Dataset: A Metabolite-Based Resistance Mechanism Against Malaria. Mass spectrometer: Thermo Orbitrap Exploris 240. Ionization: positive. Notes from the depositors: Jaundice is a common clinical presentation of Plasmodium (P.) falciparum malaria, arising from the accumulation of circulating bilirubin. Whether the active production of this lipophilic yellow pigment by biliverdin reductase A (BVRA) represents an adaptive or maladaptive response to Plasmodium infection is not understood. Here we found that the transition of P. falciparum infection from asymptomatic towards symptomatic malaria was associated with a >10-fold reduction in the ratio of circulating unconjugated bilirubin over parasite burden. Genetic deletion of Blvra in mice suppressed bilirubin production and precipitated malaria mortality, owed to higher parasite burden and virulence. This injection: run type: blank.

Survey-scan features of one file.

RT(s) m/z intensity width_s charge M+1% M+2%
899 226.1296 9.7e3 5 - - -
900 893.1745 2.4e4 9 - - -
900 757.2507 2.0e4 25 - - -
900 843.4975 1.8e4 6 - - -
900 799.1554 1.3e4 8 - - -
900 182.9807 1.2e4 10 - - -
900 425.3658 1.1e4 15 - - -
900 223.1537 1.1e4 6 - - -
902 841.5555 3.4e4 13 - - -
902 799.2633 2.6e4 7 - - -
903 844.2176 1.2e4 7 - - -
903 844.4950 1.7e4 18 - - -
903 295.2109 1.2e4 29 - - -
903 894.1135 1.1e4 7 - - -
903 891.1177 1.1e4 9 - - -
904 797.2114 5.4e4 5 - - -
904 757.3005 1.5e4 10 - - -
904 139.0863 1.2e4 7 - - -
904 324.2374 1.1e4 29 - - -
904 222.1121 1.0e4 27 - - -
905 843.5540 2.2e4 12 - - -
905 305.9119 1.5e4 170 - - -
905 89.0788 1.3e4 36 - - -
905 387.8351 1.2e4 39 - - -
905 723.2853 1.1e4 6 - - -
905 195.9931 1.1e4 9 - - -
906 841.3884 6.0e4 9 - - -
906 841.5001 4.5e4 11 - - -
906 796.8416 1.9e4 28 - - -
906 100.9667 1.3e4 20 - - -
906 840.9987 1.3e4 10 - - -
906 685.2018 1.2e4 12 - - -
906 155.1063 1.1e4 22 - - -
906 681.4824 1.1e4 11 - - -
906 101.1070 1.1e4 8 - - -
906 308.2789 1.0e4 6 - - -
907 797.1057 3.1e4 5 - - -
907 293.1953 1.6e4 131 - - -
907 314.1803 1.0e4 15 - - -
908 200.1834 1.9e4 525 - - -
908 799.4745 1.9e4 6 - - -
908 298.2734 1.3e4 5 - - -
908 241.1835 1.2e4 9 - - -
909 762.1478 2.1e4 9 - - -
910 156.1128 1.2e4 9 - - -
910 293.8845 1.1e4 6 - - -
911 757.1497 2.9e4 10 - - -
911 288.9215 1.2e4 7 - - -
912 759.5013 2.8e4 6 - - -
912 843.6658 2.3e4 35 - - -
912 800.1533 1.9e4 12 - - -
912 178.0351 1.2e4 9 - - -
913 759.4008 2.5e4 6 - - -
913 844.3311 1.7e4 13 - - -
913 894.1712 1.6e4 13 - - -
913 257.1784 1.3e4 43 - - -
913 158.1172 1.2e4 4 - - -
914 890.4104 2.5e4 7 - - -
914 342.9015 2.5e4 126 - - -
914 844.5511 2.5e4 12 - - -
914 799.3696 2.3e4 12 - - -
914 351.8432 1.5e4 28 - - -
914 375.3042 1.4e4 44 - - -
914 169.0968 1.3e4 31 - - -
914 169.1332 1.2e4 6 - - -
914 314.9429 1.1e4 10 - - -
914 803.6822 1.0e4 6 - - -
914 779.6081 2.5e4 14 - - -
914 285.9081 1.4e4 46 - - -
914 844.7735 1.0e4 9 - - -
914 392.3728 1.0e4 6 - - -
915 797.4210 2.8e4 14 - - -
915 757.3510 2.6e4 6 - - -
915 893.3530 1.9e4 14 - - -
915 298.2735 1.1e4 12 - - -
915 186.1120 1.0e4 5 - - -
916 891.0583 2.8e4 21 - - -
916 757.2001 2.7e4 22 - - -
916 799.1033 1.7e4 18 - - -
916 894.1116 1.6e4 8 - - -
916 350.8453 1.2e4 9 - - -
916 101.1152 1.2e4 6 - - -
917 227.0096 4.0e4 168 - - -
917 323.8659 1.7e4 82 - - -
917 237.1692 1.3e4 40 - - -
918 844.8283 2.2e4 9 - - -
918 98.0962 1.5e4 20 - - -
919 843.7777 2.0e4 17 - - -
919 844.4398 1.9e4 11 - - -
919 844.3855 1.8e4 6 - - -
919 842.4432 1.7e4 6 - - -
919 799.1576 1.1e4 7 - - -
919 223.1535 1.0e4 9 - - -
920 779.7903 3.2e4 11 - - -
920 757.4013 2.0e4 19 - - -
920 843.8326 2.0e4 8 - - -
920 799.0515 1.8e4 8 - - -
920 158.9610 1.1e4 18 - - -
920 302.1955 1.1e4 7 - - -
920 564.3579 1.1e4 12 - - -
921 779.4258 2.1e4 7 - - -
921 891.4688 1.9e4 9 - - -
921 893.4104 1.5e4 7 - - -
922 893.9940 1.9e4 14 - - -
922 307.8917 1.6e4 8 - - -
923 315.9407 4.0e4 278 - - -
923 128.1431 1.2e4 7 - - -
924 893.2930 1.9e4 5 - - -
924 114.1274 1.3e4 6 - - -
925 799.3682 3.7e4 6 - - -
925 844.4960 2.2e4 8 - - -
925 368.2190 1.1e4 22 - - -
925 62.0599 1.1e4 11 - - -
926 841.1653 6.4e4 5 2 60 -
926 141.9933 6.0e4 185 - - -
926 274.9143 3.3e4 99 - - -
926 893.5249 2.1e4 9 - - -
926 173.1281 1.4e4 19 - - -
926 169.1332 1.3e4 14 - - -
926 483.4075 1.3e4 7 - - -
927 183.1488 1.4e4 6 - - -
927 448.3625 1.4e4 11 - - -
927 140.9855 3.4e4 335 - - -
927 759.4505 2.4e4 15 - - -
927 84.9594 2.0e4 297 - - -
927 799.0523 1.5e4 7 - - -
927 162.9807 1.1e4 12 - - -
927 297.8628 1.0e4 6 - - -
928 841.0547 4.0e4 6 - - -
928 799.4739 2.9e4 8 - - -
928 846.9403 2.0e4 6 - - -
928 199.9986 1.3e4 41 - - -
928 892.9986 1.2e4 6 - - -
928 199.9877 1.1e4 19 - - -
928 183.0197 1.0e4 14 - - -
928 422.3832 1.0e4 7 - - -
929 757.1987 3.0e4 9 - - -
929 844.6057 2.6e4 7 - - -
929 844.4394 2.1e4 7 - - -
929 842.2185 1.9e4 11 - - -
930 757.1000 2.9e4 11 - - -
930 799.9965 2.0e4 18 - - -
930 779.6995 1.8e4 9 - - -
930 846.1077 1.8e4 9 - - -
930 844.2204 1.5e4 8 - - -
930 799.9420 1.2e4 6 - - -
931 797.2644 3.8e4 8 - - -
931 844.3273 3.5e4 7 - - -
931 800.2072 2.0e4 14 - - -
931 843.3871 1.8e4 4 - - -
931 392.3726 1.1e4 13 - - -
931 584.4721 1.0e4 7 - - -
932 844.2699 1.8e4 7 - - -
932 111.5189 1.4e4 27 - - -
933 114.1275 1.6e4 7 - - -
933 254.1594 1.5e4 18 - - -
933 133.0856 1.2e4 19 - - -
933 182.9807 1.2e4 15 - - -
933 237.1693 1.2e4 6 - - -
934 843.4435 2.6e4 22 - - -
934 844.3832 2.1e4 9 - - -
935 890.5280 4.1e4 13 - - -
935 843.8327 3.2e4 12 - - -
935 759.3988 3.2e4 10 - - -
935 779.4250 2.7e4 6 - - -
935 842.7205 2.4e4 7 - - -
935 842.8341 1.9e4 10 - - -
935 173.1362 1.8e4 183 - - -
936 841.1102 4.7e4 10 - - -
936 857.6674 3.6e4 9 - - -
936 800.1021 1.9e4 10 - - -
936 842.7786 1.3e4 9 2 135 -
937 334.9112 7.1e4 110 - - -
937 841.6675 5.3e4 7 - - -
937 757.2997 3.1e4 14 - - -
937 161.9693 3.1e4 254 - - -
937 805.3074 2.3e4 8 - - -
937 307.8921 2.3e4 65 - - -
937 757.1460 2.1e4 8 - - -
937 800.0495 2.0e4 7 - - -
937 273.9164 1.8e4 7 - - -
937 350.8454 1.2e4 11 - - -
938 759.5014 2.4e4 7 - - -
938 843.1651 1.9e4 7 - - -
938 757.3514 1.9e4 12 - - -
938 139.0499 1.6e4 20 - - -
938 100.9667 1.4e4 42 - - -
938 319.2838 1.4e4 7 - - -
938 375.3041 1.1e4 9 - - -
939 841.6109 2.8e4 24 - - -
939 802.2063 2.4e4 7 - - -
939 893.9937 1.9e4 9 - - -
939 301.8750 1.5e4 75 - - -
939 892.2292 1.5e4 6 - - -
939 224.1277 1.3e4 9 - - -
939 799.4223 4.3e4 8 - - -
939 185.9775 1.6e4 34 - - -
939 206.0664 1.5e4 118 - - -
939 145.1697 1.3e4 6 - - -
939 600.4672 1.3e4 8 - - -
939 759.2213 1.2e4 8 - - -
939 849.5537 1.1e4 8 - - -
940 799.5278 2.0e4 10 - - -
940 128.1431 1.4e4 20 - - -
941 843.7771 3.9e4 16 - - -
941 893.3522 1.9e4 10 - - -
941 844.1121 1.8e4 6 - - -
941 114.1275 1.4e4 4 - - -
941 72.0442 1.1e4 9 - - -
942 757.4521 2.1e4 9 - - -
942 892.4680 1.7e4 7 - - -
943 799.3676 4.6e4 6 - - -
943 843.6663 2.9e4 20 - - -
943 360.8743 2.4e4 88 - - -
943 845.5511 1.8e4 8 - - -
943 173.1281 1.5e4 9 - - -
943 155.1064 1.4e4 44 - - -
943 202.9983 1.4e4 9 - - -
943 158.1649 1.2e4 11 - - -
944 759.3503 3.2e4 8 - - -
944 841.0540 3.1e4 6 - - -
944 842.2197 2.7e4 7 - - -
944 241.1835 1.3e4 8 - - -
945 799.9451 2.2e4 6 - - -
945 853.3777 1.9e4 8 - - -
946 757.2004 5.1e4 8 - - -
946 857.3685 4.9e4 4 - - -
946 797.8410 3.1e4 4 - - -
946 204.0870 1.7e4 263 - - -
946 95.0601 1.7e4 48 - - -
946 369.8625 1.4e4 7 - - -
946 326.3774 1.4e4 5 - - -
946 85.0758 1.3e4 5 - - -
947 797.2638 6.5e4 9 1 25 -
947 759.3000 4.2e4 8 - - -
947 759.6023 3.0e4 11 - - -
947 890.4701 2.9e4 4 - - -
947 850.5025 2.8e4 6 - - -
947 613.1581 2.4e4 4 - - -
947 759.1996 2.1e4 7 - - -
947 779.7903 2.0e4 13 - - -
948 324.8824 2.3e4 80 - - -
948 139.0500 1.6e4 5 - - -
948 352.2323 1.3e4 14 - - -
949 799.2109 4.3e4 17 - - -
949 844.0002 2.6e4 8 - - -
949 368.2635 1.8e4 74 - - -
949 796.2621 1.7e4 8 - - -
949 893.6448 1.2e4 9 - - -
950 799.4217 3.1e4 5 1 59 -
950 75.0551 2.4e4 351 - - -
950 800.3128 2.0e4 14 - - -
950 306.3060 1.4e4 7 - - -
951 759.4520 3.9e4 18 - - -
951 203.9935 3.2e4 162 - - -
951 844.5517 3.0e4 15 - - -
951 145.9540 2.2e4 221 - - -
951 840.1623 1.8e4 4 - - -
951 267.1715 1.6e4 10 - - -
951 272.1852 1.6e4 10 - - -
951 185.9775 1.5e4 22 - - -
951 132.0652 1.4e4 6 - - -
951 452.3212 1.2e4 7 - - -
951 757.5518 2.2e4 10 - - -
951 797.4229 2.0e4 5 - - -
951 292.8869 2.0e4 116 - - -
951 798.4749 1.7e4 10 - - -
951 293.8846 1.2e4 8 - - -
952 799.1569 4.6e4 13 1 70 -
952 893.2935 3.0e4 18 - - -
952 893.9948 2.7e4 8 - - -
952 891.8811 2.0e4 7 - - -
952 843.2747 1.7e4 6 - - -
953 779.5175 4.8e4 8 - - -
953 799.2643 4.6e4 10 - - -
953 841.7227 2.9e4 6 - - -
953 891.8221 1.9e4 10 - - -
953 254.1594 1.3e4 7 - - -
954 797.3674 2.9e4 3 - - -
954 779.6991 2.7e4 17 - - -
954 442.3366 1.5e4 10 - - -
955 800.0497 3.8e4 7 - - -
955 723.2865 2.3e4 13 - - -
955 723.3332 2.2e4 5 - - -
955 173.1362 1.7e4 17 - - -
955 721.1917 1.7e4 9 - - -
955 760.1484 1.5e4 9 - - -
955 80.9476 1.3e4 6 - - -
956 846.9392 2.8e4 12 - - -
956 400.3051 1.6e4 10 - - -
956 369.8622 1.3e4 11 - - -
957 843.9439 4.1e4 6 - - -
957 799.4751 2.8e4 6 - - -
957 759.1981 2.1e4 10 - - -
957 847.2193 2.1e4 8 - - -
957 323.8847 1.6e4 73 - - -
957 375.3042 1.5e4 4 - - -
957 326.3774 1.3e4 8 - - -
957 759.2210 1.2e4 10 - - -
958 890.9406 6.7e4 12 - - -
958 893.4112 2.5e4 9 - - -
958 335.9088 2.0e4 87 - - -
958 351.8433 1.5e4 17 - - -
958 199.9986 1.4e4 24 - - -
959 757.0995 2.3e4 14 - - -
959 332.8794 1.8e4 71 - - -
960 843.4982 5.6e4 10 3 110 -
960 843.5543 4.4e4 12 1 57 -
960 846.7733 2.5e4 5 - - -
960 842.8868 1.9e4 13 - - -
960 338.2531 1.7e4 29 - - -
961 847.9366 3.2e4 8 - - -
961 891.1178 2.8e4 14 - - -
961 850.2193 2.2e4 10 - - -
962 844.3841 3.9e4 7 - - -
962 759.4513 3.6e4 7 - - -
962 759.2506 3.1e4 24 - - -
962 799.0527 2.3e4 16 - - -
962 387.8349 1.4e4 6 - - -
962 350.8454 1.3e4 6 - - -
962 891.0587 5.1e4 11 - - -
962 844.2745 3.8e4 7 - - -
962 757.4508 3.5e4 9 - - -
962 894.1123 3.4e4 5 - - -
962 797.4216 3.0e4 7 - - -
962 842.1103 2.4e4 14 - - -
962 759.9990 2.3e4 15 - - -
962 98.0710 1.6e4 18 - - -
963 841.6106 5.0e4 10 - - -
963 894.2308 2.4e4 6 - - -
964 799.2110 6.9e4 6 - - -
964 757.4012 3.2e4 23 - - -
964 181.9879 2.6e4 139 - - -
964 843.4433 2.4e4 8 - - -
964 721.2389 2.2e4 15 - - -
964 803.4193 1.8e4 17 - - -
965 757.3502 6.1e4 18 - - -
965 893.1749 3.6e4 17 - - -
965 799.8395 2.3e4 7 - - -
965 146.0809 1.5e4 7 - - -
966 797.3692 5.5e4 7 - - -
967 361.8721 3.5e4 114 - - -
967 857.6686 2.2e4 15 - - -
967 139.0499 1.6e4 8 - - -
967 273.9164 1.5e4 5 - - -
967 183.1488 1.5e4 6 - - -
968 894.1128 3.1e4 14 - - -
968 836.4369 1.8e4 9 - - -
968 155.1064 1.6e4 8 - - -
969 890.6465 7.3e4 22 - - -
969 796.9473 5.9e4 21 - - -
969 759.4008 4.3e4 12 - - -
969 779.6994 4.0e4 16 - - -
969 844.3843 2.8e4 8 3 89 -
969 145.0968 1.5e4 12 - - -
970 890.5872 7.5e4 47 - - -
970 894.0527 4.2e4 10 - - -
970 844.5518 3.7e4 12 - - -
970 842.2762 3.2e4 15 - - -
970 857.1673 3.1e4 32 - - -
970 843.3862 2.8e4 10 - - -
970 762.0480 2.7e4 7 - - -
970 452.3210 1.8e4 20 - - -
970 272.1852 1.7e4 28 - - -
971 757.3008 5.8e4 15 - - -
971 797.3165 4.9e4 12 - - -
971 841.0542 4.5e4 13 - - -
971 840.2765 3.4e4 6 - - -
971 798.9986 2.2e4 6 - - -
971 893.9962 2.2e4 15 - - -
971 244.1903 1.9e4 127 - - -
971 250.1772 1.5e4 10 - - -
971 378.3570 1.4e4 14 - - -
971 285.9081 1.2e4 5 - - -
972 890.5281 6.7e4 14 - - -
972 238.9069 1.8e4 58 - - -
973 757.2001 5.3e4 9 - - -
973 779.7903 3.3e4 16 - - -
973 759.4516 3.1e4 15 - - -
973 843.8878 2.9e4 11 3 94 -
973 813.1093 2.3e4 10 - - -
973 351.8434 1.3e4 8 - - -
974 890.9411 5.8e4 7 - - -
974 846.4944 3.0e4 8 - - -
974 844.7745 2.1e4 13 - - -
974 323.8847 1.6e4 6 - - -
974 62.0599 1.4e4 6 - - -
974 723.1446 1.4e4 10 - - -
974 84.9594 1.4e4 6 - - -
974 857.5684 5.1e4 19 - - -
974 333.9135 4.2e4 174 - - -
974 797.9994 3.4e4 8 - - -
974 845.6057 2.2e4 8 - - -
974 797.4221 2.2e4 11 - - -
974 894.4662 2.0e4 7 - - -
974 857.8692 2.0e4 9 - - -
974 202.1797 1.4e4 18 - - -
974 195.9931 1.3e4 6 - - -
975 759.3507 4.1e4 19 - - -
975 800.2055 3.6e4 11 - - -
